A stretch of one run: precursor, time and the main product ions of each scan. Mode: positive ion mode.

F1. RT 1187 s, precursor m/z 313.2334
dominant [> 40 %]:
313.236
intermediate [10–40 %]:
133.084 / 90.976 / 67.055 / 95.048 / 254.244 / 149.018
minor [≤ 10 %]:
123.114 / 168.121 / 281.109 / 176.919 / 113.932 / 133.147 / 274.838 / 245.118 / 310.011 / 95.073 / 296.274 / 91.016

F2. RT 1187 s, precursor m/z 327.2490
dominant [> 40 %]:
327.250
intermediate [10–40 %]:
268.138 / 60.080 / 109.101 / 123.040 / 73.063 / 80.022
minor [≤ 10 %]:
129.985 / 271.176 / 295.215 / 98.982 / 91.053 / 85.997 / 235.172 / 279.214 / 268.227 / 268.182 / 73.087 / 268.204 / 99.101 / 271.236 / 261.787

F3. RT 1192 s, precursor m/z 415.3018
dominant [> 40 %]:
415.301
minor [≤ 10 %]:
90.974 / 335.186 / 240.824 / 171.099 / 261.127 / 377.271 / 195.033 / 384.199 / 184.884 / 399.225 / 209.040 / 158.897 / 385.236 / 337.738 / 374.172 / 327.650 / 311.123 / 387.220

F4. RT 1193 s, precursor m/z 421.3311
dominant [> 40 %]:
421.336 / 363.333 / 126.053 / 318.276 / 296.289
intermediate [10–40 %]:
90.975 / 163.002 / 202.213 / 89.059 / 146.980 / 389.263 / 364.338 / 313.119 / 391.249 / 390.264 / 158.961
minor [≤ 10 %]:
67.013 / 80.946 / 221.053 / 319.281 / 357.237 / 363.384

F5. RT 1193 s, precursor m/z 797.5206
dominant [> 40 %]:
797.522
minor [≤ 10 %]:
729.523 / 133.085 / 372.204 / 382.241 / 730.529 / 343.137 / 550.406 / 664.006 / 655.631 / 378.839 / 732.620 / 681.348 / 526.825 / 595.093 / 457.040 / 458.851 / 619.417 / 593.798 / 728.007 / 422.336 / 312.128

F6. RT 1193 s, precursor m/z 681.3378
dominant [> 40 %]:
681.337
intermediate [10–40 %]:
546.251 / 145.961
minor [≤ 10 %]:
599.061 / 555.119 / 435.257 / 666.627 / 158.914 / 605.729 / 647.447 / 481.264 / 456.950 / 259.080 / 619.391 / 557.077 / 589.475 / 452.475 / 408.921 / 447.102 / 650.341 / 528.263 / 416.863

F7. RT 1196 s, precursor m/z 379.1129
dominant [> 40 %]:
311.124 / 142.938
intermediate [10–40 %]:
312.128 / 90.978 / 89.057
minor [≤ 10 %]:
185.888 / 313.120 / 356.171 / 80.947 / 181.115 / 301.223 / 337.108 / 210.010 / 312.337 / 143.006 / 311.200

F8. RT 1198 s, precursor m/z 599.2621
dominant [> 40 %]:
311.125
intermediate [10–40 %]:
599.260 / 312.129 / 313.128 / 142.939
minor [≤ 10 %]:
263.239 / 498.798 / 369.186 / 193.081 / 578.320 / 533.046 / 74.058 / 521.295 / 326.245 / 565.426 / 495.346 / 228.203 / 145.086 / 246.140 / 176.918 / 94.041 / 380.116

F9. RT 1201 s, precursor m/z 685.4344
dominant [> 40 %]:
685.434
minor [≤ 10 %]:
542.324 / 542.347 / 365.096 / 514.310 / 543.841 / 520.267 / 641.923 / 315.126 / 288.919 / 282.274 / 209.114 / 362.090 / 459.347 / 657.103 / 438.807 / 625.727 / 356.899 / 87.043 / 525.348 / 327.102 / 651.392

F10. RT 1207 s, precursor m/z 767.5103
dominant [> 40 %]:
767.510
minor [≤ 10 %]:
184.071 / 95.084 / 595.373 / 337.142 / 580.400 / 627.532 / 439.876 / 430.899 / 630.996 / 424.884 / 632.263 / 458.773 / 737.264 / 472.226 / 295.147 / 702.858 / 479.311 / 409.914 / 547.088 / 263.835 / 499.062

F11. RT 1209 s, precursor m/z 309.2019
dominant [> 40 %]:
142.938 / 69.070
intermediate [10–40 %]:
112.121 / 111.040 / 309.202 / 190.158 / 221.147 / 240.226 / 221.111
minor [≤ 10 %]:
219.175 / 69.099 / 99.101 / 219.999 / 142.982 / 143.156 / 222.749

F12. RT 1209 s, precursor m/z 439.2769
dominant [> 40 %]:
439.276
minor [≤ 10 %]:
85.100 / 357.058 / 90.976 / 73.026 / 174.063 / 81.069 / 179.068 / 407.244 / 64.016 / 403.279 / 318.790 / 136.966 / 405.254 / 86.103 / 117.089 / 277.805 / 437.163 / 381.312 / 354.216 / 167.075 / 384.232

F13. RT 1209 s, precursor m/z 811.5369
dominant [> 40 %]:
811.536
minor [≤ 10 %]:
184.071 / 744.486 / 226.950 / 234.120 / 90.975 / 569.727 / 431.914 / 485.324 / 337.347 / 308.887 / 740.554 / 539.949 / 518.207 / 207.993 / 514.348 / 408.235 / 491.289 / 556.947 / 581.354 / 393.288 / 610.792

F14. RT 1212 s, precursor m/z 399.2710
dominant [> 40 %]:
399.270
intermediate [10–40 %]:
311.295
minor [≤ 10 %]:
80.024 / 310.308 / 273.170 / 129.985 / 311.329 / 287.125 / 255.048 / 172.113 / 309.204 / 296.292 / 311.842 / 378.214 / 265.894 / 232.061 / 226.111 / 208.052 / 353.666 / 297.300 / 152.870 / 312.159

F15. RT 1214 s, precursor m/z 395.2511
dominant [> 40 %]:
395.251
minor [≤ 10 %]:
215.951 / 351.247 / 351.201 / 67.054 / 83.049 / 82.946 / 90.976 / 334.141 / 329.246

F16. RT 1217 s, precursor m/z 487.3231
dominant [> 40 %]:
487.323
minor [≤ 10 %]:
461.295 / 68.019 / 413.247 / 458.291 / 421.228 / 158.964 / 308.878 / 457.329 / 87.045 / 156.946 / 189.042 / 90.974 / 215.065 / 85.100 / 287.148 / 177.111 / 216.922 / 173.078 / 277.095 / 425.826 / 353.249

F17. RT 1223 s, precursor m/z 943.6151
dominant [> 40 %]:
943.613
minor [≤ 10 %]:
486.874 / 226.947 / 808.946 / 875.415 / 834.449 / 809.581 / 813.514 / 876.053 / 605.048 / 427.055 / 404.223 / 723.489 / 808.602 / 485.316 / 740.782 / 536.785 / 790.566 / 158.960 / 875.069 / 741.032 / 718.238

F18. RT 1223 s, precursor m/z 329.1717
dominant [> 40 %]:
93.068 / 80.947 / 252.984 / 329.172 / 274.272
intermediate [10–40 %]:
283.263 / 313.678 / 205.053 / 67.057 / 313.693 / 296.322 / 226.979 / 80.970
minor [≤ 10 %]:
155.028 / 93.106 / 267.823 / 253.033

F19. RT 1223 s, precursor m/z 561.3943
dominant [> 40 %]:
561.395
intermediate [10–40 %]:
527.328 / 527.830
minor [≤ 10 %]:
127.074 / 226.949 / 528.326 / 291.889 / 288.921 / 542.308 / 548.827 / 177.107 / 417.258 / 483.812 / 391.031 / 221.112 / 529.830 / 546.085 / 401.413 / 107.048 / 90.973 / 538.827 / 276.166

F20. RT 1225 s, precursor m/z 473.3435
dominant [> 40 %]:
473.343
minor [≤ 10 %]:
443.310 / 433.230 / 439.275 / 454.744 / 90.974 / 200.951 / 74.060 / 80.948 / 193.082 / 149.052 / 316.157 / 373.244 / 369.237 / 67.013 / 440.278 / 120.964 / 451.756 / 439.773 / 144.074 / 223.055 / 219.135

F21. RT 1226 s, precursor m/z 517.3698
dominant [> 40 %]:
517.368
intermediate [10–40 %]:
104.106 / 459.246 / 483.301
minor [≤ 10 %]:
483.805 / 86.098 / 460.247 / 131.082 / 461.255 / 497.607 / 443.264 / 244.908 / 90.978 / 323.222 / 443.307 / 395.757 / 214.894 / 444.313 / 388.222 / 395.250 / 459.207 / 441.236

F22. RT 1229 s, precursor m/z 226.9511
dominant [> 40 %]:
90.976
intermediate [10–40 %]:
196.134 / 81.068
minor [≤ 10 %]:
186.124 / 91.109 / 60.081 / 91.044 / 91.016 / 196.172 / 171.117

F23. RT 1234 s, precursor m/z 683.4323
dominant [> 40 %]:
683.433
intermediate [10–40 %]:
615.390
minor [≤ 10 %]:
328.129 / 439.210 / 588.341 / 233.150 / 419.218 / 192.894 / 233.117 / 257.246 / 480.105 / 561.366 / 415.236 / 649.902 / 366.087 / 333.166 / 430.088 / 133.085 / 570.449 / 513.231 / 525.334 / 598.336

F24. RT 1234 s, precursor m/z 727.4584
dominant [> 40 %]:
727.456
intermediate [10–40 %]:
318.937 / 89.058
minor [≤ 10 %]:
523.200 / 493.870 / 111.005 / 257.240 / 669.447 / 516.411 / 177.112 / 395.916 / 283.150 / 323.143 / 525.311 / 363.212 / 688.428 / 311.104 / 320.878 / 684.944 / 104.106 / 526.846 / 242.924

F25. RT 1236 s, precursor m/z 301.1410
dominant [> 40 %]:
301.137 / 224.844 / 128.108 / 84.959 / 72.091
intermediate [10–40 %]:
240.266 / 162.134 / 201.949 / 128.126 / 173.074 / 81.068
minor [≤ 10 %]:
272.157 / 128.153 / 84.992 / 85.010 / 128.173 / 132.134

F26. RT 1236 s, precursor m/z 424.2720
dominant [> 40 %]:
424.270
intermediate [10–40 %]:
90.977 / 89.057 / 324.323 / 83.011 / 109.101 / 156.038 / 167.100 / 365.193 / 82.944 / 122.058 / 202.094 / 366.193 / 107.089 / 390.272 / 253.101 / 177.111 / 80.949 / 353.240 / 380.742 / 253.991 / 315.116

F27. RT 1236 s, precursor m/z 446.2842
dominant [> 40 %]:
446.283
intermediate [10–40 %]:
346.313
minor [≤ 10 %]:
373.230 / 73.045 / 287.209 / 252.874 / 416.280 / 346.216 / 419.269 / 312.894 / 90.977 / 373.265 / 305.228 / 174.932 / 344.292 / 313.120 / 242.987 / 126.052 / 162.065 / 127.072 / 391.360 / 129.987

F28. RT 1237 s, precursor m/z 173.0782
dominant [> 40 %]:
146.081 / 128.048
intermediate [10–40 %]:
112.974 / 123.989 / 157.206 / 60.922 / 146.115
minor [≤ 10 %]:
128.109

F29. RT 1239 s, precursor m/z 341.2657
dominant [> 40 %]:
341.265
intermediate [10–40 %]:
217.879
minor [≤ 10 %]:
93.070 / 195.060 / 215.130 / 258.914 / 216.174 / 297.279 / 133.083 / 89.058 / 255.866 / 217.943 / 298.724 / 171.989 / 93.110

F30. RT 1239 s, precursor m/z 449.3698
dominant [> 40 %]:
449.368
intermediate [10–40 %]:
392.369 / 90.977 / 346.308 / 126.052 / 391.363 / 360.324 / 151.085 / 75.095 / 139.111 / 358.304 / 339.169 / 343.127 / 176.919
minor [≤ 10 %]:
80.948 / 437.230 / 214.895 / 324.317 / 85.064 / 361.787 / 347.309 / 419.927

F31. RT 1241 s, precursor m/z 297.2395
dominant [> 40 %]:
297.240
minor [≤ 10 %]:
71.086 / 177.110 / 140.919 / 161.960 / 282.265 / 253.176 / 199.007 / 89.059 / 261.256 / 282.737 / 283.091 / 253.196 / 292.263 / 140.963 / 165.144 / 177.151

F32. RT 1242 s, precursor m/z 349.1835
dominant [> 40 %]:
349.182
intermediate [10–40 %]:
90.976
minor [≤ 10 %]:
67.053 / 157.105 / 97.100 / 81.070 / 130.087 / 77.037 / 195.169 / 154.053 / 204.946 / 215.059 / 112.128 / 335.233 / 67.082 / 91.017

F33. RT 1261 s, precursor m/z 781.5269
dominant [> 40 %]:
781.528
minor [≤ 10 %]:
184.072 / 474.801 / 189.125 / 117.089 / 489.313 / 511.184 / 226.950 / 85.099 / 724.492 / 411.286 / 440.972 / 608.730 / 367.221 / 314.273 / 313.125 / 647.779 / 760.130 / 579.415 / 436.310 / 158.962 / 751.559

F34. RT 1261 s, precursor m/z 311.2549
dominant [> 40 %]:
311.253 / 121.098 / 229.192 / 181.083 / 97.100
intermediate [10–40 %]:
164.148 / 146.911 / 277.088 / 255.107 / 137.091 / 109.065 / 211.826
minor [≤ 10 %]:
107.083 / 229.236 / 268.708 / 177.925 / 211.857 / 121.155 / 150.124 / 153.106 / 137.115

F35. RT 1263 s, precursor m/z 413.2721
dominant [> 40 %]:
339.251 / 90.977 / 201.162 / 377.320 / 318.201 / 143.107 / 334.846 / 396.416 / 171.061 / 379.301 / 267.212
intermediate [10–40 %]:
301.139 / 379.238 / 376.324 / 379.334 / 193.035 / 325.106 / 209.121 / 196.134 / 189.165 / 301.881 / 188.124

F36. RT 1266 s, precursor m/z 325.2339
dominant [> 40 %]:
84.081 / 325.234 / 234.034 / 111.042
intermediate [10–40 %]:
71.084 / 164.104 / 186.999
minor [≤ 10 %]:
200.858 / 290.346 / 321.750 / 164.146 / 235.205

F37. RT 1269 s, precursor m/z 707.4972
dominant [> 40 %]:
707.493
minor [≤ 10 %]:
134.104 / 549.332 / 672.938 / 425.904 / 60.044 / 446.142 / 548.324 / 223.131 / 585.328 / 649.558 / 323.287 / 177.091 / 137.050 / 306.314 / 248.936 / 663.358 / 633.504 / 312.891 / 401.270 / 175.157 / 435.338

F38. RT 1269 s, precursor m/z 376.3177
dominant [> 40 %]:
376.315 / 90.976 / 128.071
intermediate [10–40 %]:
166.988 / 71.084 / 241.044 / 178.883 / 89.057 / 106.951 / 319.187 / 137.133 / 291.117 / 81.067 / 319.149 / 359.751 / 107.069 / 133.083 / 199.018 / 107.966
minor [≤ 10 %]:
175.092 / 366.053 / 289.145

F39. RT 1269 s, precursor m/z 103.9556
dominant [> 40 %]:
60.080
minor [≤ 10 %]:
80.013

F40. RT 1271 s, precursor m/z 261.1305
dominant [> 40 %]:
261.130
intermediate [10–40 %]:
72.957
minor [≤ 10 %]:
176.001 / 102.093 / 204.170 / 67.051 / 187.915 / 81.056 / 243.302 / 247.982 / 223.805 / 64.901

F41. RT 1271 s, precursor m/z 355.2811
dominant [> 40 %]:
355.281
intermediate [10–40 %]:
90.978 / 220.933
minor [≤ 10 %]:
287.199 / 323.206 / 125.061 / 146.910 / 240.231 / 157.010 / 83.024 / 116.051 / 82.946 / 312.021 / 91.026 / 312.036

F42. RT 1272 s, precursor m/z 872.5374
dominant [> 40 %]:
804.549 / 805.553
intermediate [10–40 %]:
806.559 / 872.537 / 745.474
minor [≤ 10 %]:
621.482 / 146.983 / 807.556 / 237.851 / 297.274 / 746.485 / 804.712

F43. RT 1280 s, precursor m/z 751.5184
dominant [> 40 %]:
751.517
intermediate [10–40 %]:
389.304
minor [≤ 10 %]:
571.462 / 695.467 / 563.349 / 117.089 / 241.079 / 391.206 / 612.507 / 86.097 / 392.289 / 694.509 / 390.303 / 695.507 / 371.365 / 177.161 / 138.067 / 184.069 / 73.027 / 146.979 / 289.172 / 355.088

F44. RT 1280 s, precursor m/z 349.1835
dominant [> 40 %]:
349.184
intermediate [10–40 %]:
68.055 / 306.272 / 165.089
minor [≤ 10 %]:
95.082 / 184.889 / 225.019 / 317.115 / 151.094 / 291.706 / 279.175 / 89.058 / 166.792 / 115.127 / 153.822 / 68.083 / 306.328 / 199.200 / 291.740

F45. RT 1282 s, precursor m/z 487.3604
dominant [> 40 %]:
487.360
minor [≤ 10 %]:
453.289 / 233.152 / 455.296 / 90.976 / 453.799 / 97.027 / 239.126 / 71.073 / 484.682 / 419.121 / 456.365 / 259.161 / 457.325 / 81.070 / 417.295 / 425.967 / 89.058 / 457.684 / 455.880 / 301.121 / 387.252

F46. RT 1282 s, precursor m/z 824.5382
dominant [> 40 %]:
756.549 / 757.552
intermediate [10–40 %]:
824.534
minor [≤ 10 %]:
146.981 / 697.474 / 758.552 / 698.485 / 573.478 / 757.052 / 756.804 / 151.149 / 541.293

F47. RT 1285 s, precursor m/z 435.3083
dominant [> 40 %]:
435.310
intermediate [10–40 %]:
249.255
minor [≤ 10 %]:
298.868 / 321.204 / 185.149 / 394.299 / 111.044 / 184.072 / 133.101 / 363.210 / 300.869 / 89.057 / 123.078 / 348.748 / 131.970 / 88.038 / 207.154 / 377.212 / 379.263 / 311.152 / 124.144

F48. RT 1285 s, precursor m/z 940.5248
dominant [> 40 %]:
804.552 / 805.553
intermediate [10–40 %]:
872.538 / 806.553
minor [≤ 10 %]:
873.542 / 216.922 / 875.547 / 898.575 / 846.131 / 832.076 / 855.432 / 880.577 / 806.037 / 810.014 / 782.526 / 417.195 / 816.590 / 621.478 / 806.446 / 745.472 / 319.111 / 874.570

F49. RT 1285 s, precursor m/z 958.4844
dominant [> 40 %]:
804.552 / 958.479 / 824.537
intermediate [10–40 %]:
86.097 / 805.551 / 423.787 / 756.550 / 467.275
minor [≤ 10 %]:
265.961 / 806.556 / 825.542 / 745.459 / 666.853 / 796.568 / 758.769 / 688.799 / 621.484 / 297.236 / 688.822 / 599.501 / 954.007 / 627.125

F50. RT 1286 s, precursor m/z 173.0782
dominant [> 40 %]:
103.954 / 156.136 / 173.076
intermediate [10–40 %]:
73.063 / 146.093
minor [≤ 10 %]:
148.106

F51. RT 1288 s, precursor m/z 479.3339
dominant [> 40 %]:
479.334
intermediate [10–40 %]:
89.058
minor [≤ 10 %]:
239.084 / 441.296 / 441.801 / 307.031 / 193.120 / 176.925 / 87.045 / 220.935 / 90.975 / 177.114 / 366.127 / 283.172 / 423.141 / 113.059 / 133.086 / 327.138 / 239.149 / 280.139 / 115.072 / 412.202

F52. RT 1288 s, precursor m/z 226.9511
dominant [> 40 %]:
90.977 / 95.085
intermediate [10–40 %]:
97.103 / 135.100 / 101.963
minor [≤ 10 %]:
91.051 / 137.955 / 100.974 / 91.026

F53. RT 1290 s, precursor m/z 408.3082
dominant [> 40 %]:
81.019
intermediate [10–40 %]:
94.027 / 250.177 / 266.172 / 343.193 / 136.073 / 179.124 / 178.120
minor [≤ 10 %]:
164.105 / 95.034 / 248.162 / 108.042 / 251.179 / 150.088 / 67.003 / 122.056 / 221.172 / 206.151 / 193.142 / 151.095 / 192.132 / 109.049

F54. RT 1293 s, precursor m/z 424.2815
dominant [> 40 %]:
90.978 / 220.933 / 371.225 / 247.902 / 112.070 / 282.137 / 197.099
intermediate [10–40 %]:
233.064 / 296.198 / 83.048 / 266.150 / 107.084 / 324.819 / 399.414 / 162.111 / 377.179 / 386.232 / 256.713 / 237.155 / 122.893 / 98.987 / 356.154

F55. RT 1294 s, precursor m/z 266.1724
dominant [> 40 %]:
98.984 / 266.175 / 80.024 / 113.073 / 145.962
intermediate [10–40 %]:
164.929 / 152.054 / 153.917
minor [≤ 10 %]:
115.075 / 152.075 / 80.063 / 145.993 / 113.109 / 99.032 / 164.966

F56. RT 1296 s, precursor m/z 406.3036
dominant [> 40 %]:
81.019 / 250.177
intermediate [10–40 %]:
266.172 / 94.026 / 108.042 / 178.120 / 206.150 / 136.074
minor [≤ 10 %]:
95.034 / 248.163 / 150.088 / 221.175 / 122.058 / 251.179 / 137.079 / 164.103 / 192.133 / 362.302 / 109.049 / 81.057 / 133.084 / 67.000

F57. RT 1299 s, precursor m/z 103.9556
dominant [> 40 %]:
60.081 / 62.981
intermediate [10–40 %]:
103.953
minor [≤ 10 %]:
63.008

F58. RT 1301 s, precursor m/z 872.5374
dominant [> 40 %]:
804.549 / 805.553
intermediate [10–40 %]:
872.540 / 806.556
minor [≤ 10 %]:
745.479 / 146.982 / 86.094 / 621.478 / 622.486 / 807.562 / 746.481 / 803.504

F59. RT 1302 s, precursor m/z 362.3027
dominant [> 40 %]:
90.976
intermediate [10–40 %]:
362.301 / 318.261 / 89.060 / 307.270 / 213.041 / 158.963
minor [≤ 10 %]:
262.212 / 240.228 / 127.104 / 318.957 / 91.127 / 326.061 / 321.129 / 273.126

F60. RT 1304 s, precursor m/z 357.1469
dominant [> 40 %]:
357.147
intermediate [10–40 %]:
88.021 / 76.997 / 220.931
minor [≤ 10 %]:
264.073 / 242.246 / 295.206 / 313.194 / 313.106 / 221.184 / 217.105 / 339.289 / 209.161 / 211.158 / 77.020 / 88.076 / 313.125 / 239.196 / 220.966 / 77.047

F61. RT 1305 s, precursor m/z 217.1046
dominant [> 40 %]:
217.102 / 158.885
intermediate [10–40 %]:
82.945 / 200.199 / 80.948
minor [≤ 10 %]:
164.079 / 200.238

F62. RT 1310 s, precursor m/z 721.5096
dominant [> 40 %]:
721.508
intermediate [10–40 %]:
60.080
minor [≤ 10 %]:
665.468 / 664.465 / 700.092 / 228.953 / 578.345 / 648.988 / 177.110 / 519.115 / 383.139 / 491.262 / 499.327 / 61.084 / 441.299 / 311.292 / 243.937 / 346.239 / 690.532 / 292.175 / 283.189 / 506.316

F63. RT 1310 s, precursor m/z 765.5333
dominant [> 40 %]:
765.532
minor [≤ 10 %]:
593.385 / 164.008 / 86.097 / 595.380 / 698.856 / 493.121 / 81.032 / 627.533 / 708.492 / 566.373 / 585.847 / 585.819 / 437.184 / 466.390 / 557.427 / 625.553 / 545.144 / 492.879 / 538.410 / 537.333 / 561.106

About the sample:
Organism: Homo sapiens
MS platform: 6540 Q-TOF LC/MS
Sample: treatment: IL-12/IL-18 cytokines; material: MAIT cells (CD161+ TCR Va7.2+), intracellular extract; time: 16 h
Data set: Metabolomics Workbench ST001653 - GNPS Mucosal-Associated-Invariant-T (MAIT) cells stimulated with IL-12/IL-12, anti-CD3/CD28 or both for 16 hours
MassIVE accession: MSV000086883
